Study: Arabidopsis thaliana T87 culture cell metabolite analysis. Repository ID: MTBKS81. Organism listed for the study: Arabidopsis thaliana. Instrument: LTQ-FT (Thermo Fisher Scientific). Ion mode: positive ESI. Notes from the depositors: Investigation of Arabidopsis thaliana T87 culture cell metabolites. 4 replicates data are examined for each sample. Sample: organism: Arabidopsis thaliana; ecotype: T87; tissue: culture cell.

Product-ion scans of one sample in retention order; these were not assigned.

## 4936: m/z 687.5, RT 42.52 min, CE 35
669.4	48
668.3	29
667.3	30
654.1	15
652.0	16
641.9	20
640.7	49
637.3	11
627.2	12
606.1	12
575.5	999
574.4	581
573.4	470
561.5	17
526.5	42
525.3	97
431.0	26
430.1	52
428.9	22
341.0	25
318.5	22
317.3	35
313.4	21
243.2	17

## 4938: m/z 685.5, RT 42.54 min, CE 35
668.3	10
667.2	39
666.2	23
665.2	18
649.3	12
648.5	16
639.6	16
638.7	15
638.0	23
625.2	15
574.5	20
573.4	999
571.5	14
525.4	44
519.4	11
431.0	24
430.0	18
428.9	94
359.8	10
358.6	10
355.1	24
343.0	13
342.1	19
341.1	30
318.4	10
317.4	62
316.8	13

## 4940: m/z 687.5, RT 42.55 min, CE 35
670.3	13
669.3	20
668.4	34
667.1	23
651.3	12
649.9	13
640.8	32
640.0	26
623.5	16
606.3	12
575.5	999
574.4	728
573.4	362
550.5	11
526.3	23
525.3	71
430.9	48
429.9	46
429.1	59
356.0	12
341.1	26
318.5	19
317.4	52
313.4	11

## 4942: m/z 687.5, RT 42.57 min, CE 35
670.2	16
669.3	17
667.3	23
651.6	16
641.3	18
640.5	19
639.6	34
637.3	15
628.7	11
623.0	11
605.6	17
575.4	999
574.4	710
573.4	458
569.4	11
561.6	24
526.5	25
525.4	46
431.0	20
430.1	43
429.1	53
407.1	11
399.5	15
357.1	11
342.2	12
341.2	10
318.3	16
317.4	56

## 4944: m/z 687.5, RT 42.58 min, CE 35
670.5	12
669.3	41
668.2	28
667.3	20
654.3	13
653.2	16
651.3	16
647.4	12
645.2	13
641.4	16
640.4	28
627.3	12
576.1	13
575.4	999
574.4	713
573.4	513
526.3	15
525.4	40
519.9	16
431.2	29
430.0	53
429.0	44
356.3	15
343.2	12
341.1	14
318.3	12
317.4	66
299.2	12

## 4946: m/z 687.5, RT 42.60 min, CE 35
669.2	16
668.3	32
667.4	29
656.4	12
655.3	14
653.4	13
651.4	13
650.6	16
640.8	31
639.9	23
638.9	14
623.3	14
622.6	18
618.5	12
606.5	14
575.4	999
574.5	696
573.4	431
561.4	16
525.6	27
430.8	25
430.1	55
429.1	41
358.8	14
342.1	17
341.1	19
318.3	20
317.3	60

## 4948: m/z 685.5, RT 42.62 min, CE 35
668.3	17
667.4	44
666.4	17
665.3	17
655.2	14
652.7	14
648.8	21
646.4	13
641.4	13
638.9	36
637.8	25
635.3	12
625.2	13
574.4	22
573.4	999
571.5	18
548.5	11
430.8	19
430.1	37
428.9	109
407.1	14
356.1	20
355.1	27
342.0	15
341.0	42
325.2	11
317.3	73
313.4	18

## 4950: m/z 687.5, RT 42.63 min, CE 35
670.6	29
669.4	32
668.7	67
667.6	22
654.3	22
653.3	41
652.1	19
642.5	16
641.5	50
640.8	36
639.1	15
627.6	21
605.3	24
602.3	16
575.5	988
574.5	999
573.5	534
526.5	21
525.5	17
431.1	22
429.9	46
429.0	60
356.2	21
343.1	30
342.2	18
341.1	20
317.2	49
313.4	22

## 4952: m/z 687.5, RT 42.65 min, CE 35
670.3	15
669.3	52
668.2	14
667.2	13
655.4	14
653.6	26
652.4	11
641.8	39
641.0	21
639.4	20
633.3	13
628.3	19
627.4	23
626.4	21
588.9	15
575.4	999
574.4	616
573.5	457
561.5	23
430.9	48
429.9	34
429.0	33
407.1	13
355.1	13
341.1	11
318.2	24
317.3	62
313.4	11

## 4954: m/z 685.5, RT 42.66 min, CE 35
668.3	17
667.2	28
666.4	27
665.5	19
655.7	15
654.3	13
653.3	25
649.4	17
639.9	12
638.9	31
637.7	28
627.3	27
626.3	14
611.2	11
605.3	11
574.4	29
573.3	999
571.5	14
525.3	12
445.3	13
431.0	14
430.0	27
429.0	89
342.9	13
341.1	31
317.3	96
313.4	17
243.3	19

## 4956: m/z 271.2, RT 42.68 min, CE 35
271.2	999
254.0	262
253.1	718
243.0	497
231.0	456
230.0	554
229.1	165
228.3	140
226.9	881
215.2	238
211.2	342
198.0	411
189.0	201
183.2	112
148.0	216
147.1	757
135.2	369
124.0	146
111.1	183
91.2	442
88.0	201

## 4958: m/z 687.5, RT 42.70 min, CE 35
669.3	19
668.4	32
667.5	23
654.2	17
653.2	34
651.3	11
650.6	17
641.3	13
640.4	23
639.3	13
627.3	34
625.0	17
583.5	12
575.4	999
574.5	649
573.4	460
525.3	11
431.8	11
431.0	29
430.1	35
429.2	27
407.1	16
356.0	18
342.0	11
340.9	20
318.4	22
317.3	56
243.2	15

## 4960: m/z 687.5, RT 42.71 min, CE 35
670.2	17
669.1	14
668.3	36
667.3	42
655.4	13
654.5	20
653.4	38
645.3	14
641.6	14
640.6	26
639.7	19
628.5	17
627.2	24
626.4	14
603.4	14
575.4	999
574.4	628
573.4	444
561.5	11
431.0	25
430.0	41
428.9	20
343.0	19
342.1	15
319.4	14
318.4	19
317.2	44
243.3	12

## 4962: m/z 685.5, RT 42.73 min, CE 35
668.4	17
667.3	58
666.2	32
654.4	14
653.3	33
648.2	11
647.6	17
640.0	15
639.0	37
637.8	12
627.4	34
613.4	10
605.8	14
574.5	23
573.4	999
571.4	18
430.9	23
430.0	36
429.0	104
354.8	11
341.1	39
318.1	15
317.3	61
243.3	18

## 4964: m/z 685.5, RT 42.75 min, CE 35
668.3	15
667.4	59
666.3	15
665.3	20
653.4	23
652.7	14
647.8	15
641.7	13
640.4	14
639.6	28
638.4	38
637.2	15
627.5	26
625.5	23
622.6	11
574.4	26
573.4	999
571.4	22
430.0	36
429.0	107
355.1	32
342.0	14
341.1	51
317.4	70
313.4	18
267.3	11
243.3	14

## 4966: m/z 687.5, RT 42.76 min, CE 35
671.4	13
669.4	27
668.4	29
667.5	31
659.2	11
654.5	21
653.4	19
650.9	11
642.0	24
641.2	25
639.6	44
628.4	16
627.2	51
617.7	11
602.4	15
575.5	999
574.5	619
573.5	452
432.0	16
430.9	37
430.0	48
429.0	53
318.3	15
317.4	44
313.3	25

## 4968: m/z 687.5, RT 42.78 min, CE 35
685.6	22
669.2	44
668.3	23
667.3	61
654.4	13
653.3	23
652.2	27
650.9	13
641.5	21
640.6	21
639.9	17
629.3	21
627.3	64
619.1	14
575.5	999
574.4	794
573.5	584
432.4	13
430.9	30
429.9	59
429.0	46
415.5	12
342.1	25
341.1	18
318.3	25
317.3	76
313.4	19
269.0	12

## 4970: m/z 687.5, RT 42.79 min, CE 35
669.8	22
669.0	42
668.3	24
667.3	20
656.3	11
655.4	23
653.4	27
651.4	11
645.0	11
641.9	25
641.1	35
639.9	21
627.3	35
604.5	10
575.4	999
574.4	815
573.4	488
521.5	20
431.0	38
430.0	73
429.1	26
415.1	12
358.7	12
341.1	18
318.4	25
317.3	80
313.5	22
261.4	13

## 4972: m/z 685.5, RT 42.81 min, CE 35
668.4	16
667.3	24
666.5	27
665.6	28
653.4	27
648.3	21
643.2	13
640.0	21
638.9	24
638.2	20
628.2	14
627.0	32
623.4	15
616.8	13
574.3	11
573.4	999
571.6	26
555.5	20
430.0	37
429.0	112
355.1	18
342.0	21
341.0	37
317.2	79
313.5	15
299.3	12
261.1	13
243.3	21

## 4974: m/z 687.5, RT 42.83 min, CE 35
675.2	13
670.4	16
669.3	40
668.2	35
667.3	29
657.1	13
655.4	16
654.5	12
652.7	19
650.2	18
643.0	18
642.1	28
640.9	54
639.7	50
627.1	18
576.2	17
575.4	999
574.4	668
573.4	481
447.1	14
431.0	26
430.1	38
429.0	33
356.1	25
341.2	13
318.2	26
317.3	52
243.4	11

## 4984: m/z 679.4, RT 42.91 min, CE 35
668.3	20
661.1	516
659.6	21
633.1	15
631.4	21
597.4	16
569.2	18
567.2	20
538.6	34
535.4	28
516.8	179
506.2	19
505.2	54
499.3	999
481.1	42
463.2	33
413.3	17
407.1	22
385.2	39
379.0	12
359.3	16
355.7	15
355.1	744
337.2	334
303.0	16
281.2	17
263.2	207
245.3	87

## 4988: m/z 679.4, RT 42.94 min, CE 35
661.3	417
660.5	21
659.6	12
569.1	15
516.8	194
515.1	13
505.4	24
499.2	999
481.4	43
463.2	25
445.5	17
407.6	11
355.1	889
337.3	373
281.2	20
263.3	231
245.2	90

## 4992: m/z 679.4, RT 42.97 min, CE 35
661.3	361
516.8	133
505.3	15
499.3	999
481.2	40
463.4	20
355.2	868
337.3	285
281.1	23
263.3	159
245.3	81

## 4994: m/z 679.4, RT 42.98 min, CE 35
661.1	296
516.7	129
515.9	23
499.2	999
481.3	27
463.2	17
355.1	729
337.3	327
324.8	16
263.3	144
245.1	76

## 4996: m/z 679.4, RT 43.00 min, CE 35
661.3	408
517.0	125
516.2	28
499.2	999
481.4	40
463.3	24
407.2	26
355.1	707
337.3	304
281.2	19
263.2	158
245.2	141

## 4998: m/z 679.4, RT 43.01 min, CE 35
661.2	435
517.7	11
516.8	164
499.3	999
481.3	27
463.4	21
407.3	12
355.2	820
337.4	270
263.2	170
245.2	104

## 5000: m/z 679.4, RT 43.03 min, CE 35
661.2	381
569.3	11
516.9	136
516.2	52
499.3	999
481.1	25
463.4	16
445.3	12
413.2	10
355.1	728
337.3	330
281.2	20
263.2	179
245.2	93

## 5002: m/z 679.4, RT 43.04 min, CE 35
661.2	478
660.2	38
550.2	14
538.5	12
535.6	11
517.7	13
516.8	156
516.0	15
507.4	25
506.6	20
505.3	21
499.2	999
497.1	15
481.3	33
463.6	21
445.1	14
420.9	14
413.4	13
407.2	13
400.4	12
386.1	12
355.1	911
337.3	373
329.3	10
281.1	15
263.2	192
245.3	123
193.1	12

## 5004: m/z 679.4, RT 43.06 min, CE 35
661.2	447
569.2	11
516.8	177
516.0	39
499.2	999
481.3	60
463.3	14
445.3	15
355.1	878
353.2	11
337.3	406
281.3	11
263.2	183
245.3	139

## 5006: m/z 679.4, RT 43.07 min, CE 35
661.2	388
568.9	11
517.2	74
516.5	171
506.4	15
505.2	12
499.3	999
481.4	34
463.4	19
445.3	23
425.2	22
371.4	18
355.1	858
337.3	312
281.0	11
265.4	13
263.3	212
245.2	81

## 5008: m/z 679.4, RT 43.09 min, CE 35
661.3	409
660.7	59
516.7	184
515.6	13
499.2	999
481.2	44
463.4	31
445.3	16
421.2	10
407.2	26
355.1	746
337.4	340
281.1	12
263.2	207
245.3	102
203.0	13

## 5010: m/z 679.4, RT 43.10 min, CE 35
662.6	15
661.2	494
611.0	19
516.8	168
505.3	33
499.2	999
481.2	49
463.3	38
445.2	11
413.2	11
385.1	13
355.0	779
337.3	300
287.2	11
263.2	196
245.3	124

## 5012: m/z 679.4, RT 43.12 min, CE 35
661.1	460
569.2	11
517.1	127
516.3	88
505.1	49
499.2	999
481.4	34
463.3	45
445.3	15
407.6	12
407.0	14
379.2	10
355.1	838
337.2	385
281.1	10
263.3	254
245.2	158

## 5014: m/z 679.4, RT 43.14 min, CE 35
661.2	483
517.2	143
516.5	96
506.1	16
505.1	20
499.2	999
481.3	32
463.3	21
445.2	14
418.4	11
413.2	20
371.1	13
355.0	856
337.3	394
281.1	11
263.2	205
245.2	97

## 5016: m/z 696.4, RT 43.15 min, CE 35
678.7	235
661.2	467
516.9	520
516.0	95
499.3	999
481.3	20
463.3	17
355.2	681
337.2	241
263.3	108
245.3	56

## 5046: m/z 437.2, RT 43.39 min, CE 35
435.2	30
421.1	31
419.2	75
418.4	55
416.4	51
407.3	59
399.3	26
394.6	91
391.7	59
391.0	383
390.2	56
389.6	34
379.1	26
377.2	100
361.4	34
357.6	28
312.2	54
307.6	28
304.3	155
303.1	999
295.1	25
270.4	48
269.4	42
261.0	28
231.2	35
216.1	35
206.2	26
144.1	44

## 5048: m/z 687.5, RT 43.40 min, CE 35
670.4	11
669.2	42
668.2	14
667.4	60
651.0	27
644.9	13
641.7	30
640.6	36
639.6	13
625.8	11
605.6	11
575.4	999
574.4	720
573.4	524
431.1	31
430.1	57
429.0	36
356.2	14
342.1	16
341.1	28
318.3	20
317.3	67
313.5	22
243.2	15

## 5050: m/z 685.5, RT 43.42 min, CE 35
668.3	15
667.4	35
665.5	19
656.0	11
651.3	15
647.9	13
643.8	11
639.5	28
638.6	21
637.6	14
597.7	11
574.5	28
573.4	999
572.8	91
571.5	10
459.1	14
431.0	17
430.0	38
429.0	84
355.1	16
342.1	15
341.1	56
317.3	71
261.2	11
243.3	10

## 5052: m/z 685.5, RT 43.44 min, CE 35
668.3	11
667.3	39
666.4	18
665.6	29
661.3	11
651.6	18
649.1	14
643.3	14
639.1	25
637.8	24
573.4	999
487.3	13
431.0	19
430.0	14
429.0	90
343.0	20
342.0	21
341.1	35
317.3	59
313.5	12
261.1	11
243.1	10

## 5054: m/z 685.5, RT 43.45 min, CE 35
668.2	16
666.9	42
665.6	16
642.8	13
638.7	23
637.8	13
635.5	12
574.4	21
573.4	999
571.4	19
430.2	15
429.0	70
355.0	11
343.2	10
341.1	31
317.3	67
243.3	14

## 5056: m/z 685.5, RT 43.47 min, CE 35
667.3	51
666.7	31
665.7	39
649.1	16
647.4	12
639.9	19
638.8	23
637.9	22
574.4	21
573.4	999
572.3	20
571.3	14
504.6	18
487.2	12
431.0	16
430.1	24
429.0	103
407.1	13
358.5	12
355.0	14
343.2	25
341.1	31
317.2	70
313.3	15

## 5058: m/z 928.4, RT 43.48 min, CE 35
896.1	18
622.3	25
621.2	999
589.3	24
561.3	59

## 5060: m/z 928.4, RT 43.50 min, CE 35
895.8	28
622.2	20
621.2	999
589.2	33
561.3	68

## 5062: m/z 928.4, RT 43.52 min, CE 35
895.9	33
622.2	23
621.2	999
589.2	32
561.3	69

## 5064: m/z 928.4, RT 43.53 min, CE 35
895.8	36
621.2	999
589.3	37
561.3	74

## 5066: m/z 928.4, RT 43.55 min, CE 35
895.9	46
621.3	999
589.2	39
561.3	68

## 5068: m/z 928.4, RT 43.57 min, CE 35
895.9	49
622.3	15
621.2	999
589.2	45
561.3	72

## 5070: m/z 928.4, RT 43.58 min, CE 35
895.9	55
622.3	20
621.2	999
589.3	49
561.3	72

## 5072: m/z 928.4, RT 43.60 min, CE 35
895.9	60
621.2	999
589.4	54
561.3	71

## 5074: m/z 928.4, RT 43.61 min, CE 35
895.8	68
622.2	17
621.2	999
589.4	69
561.3	69

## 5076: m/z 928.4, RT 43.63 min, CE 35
895.9	85
621.3	999
589.2	68
561.3	77
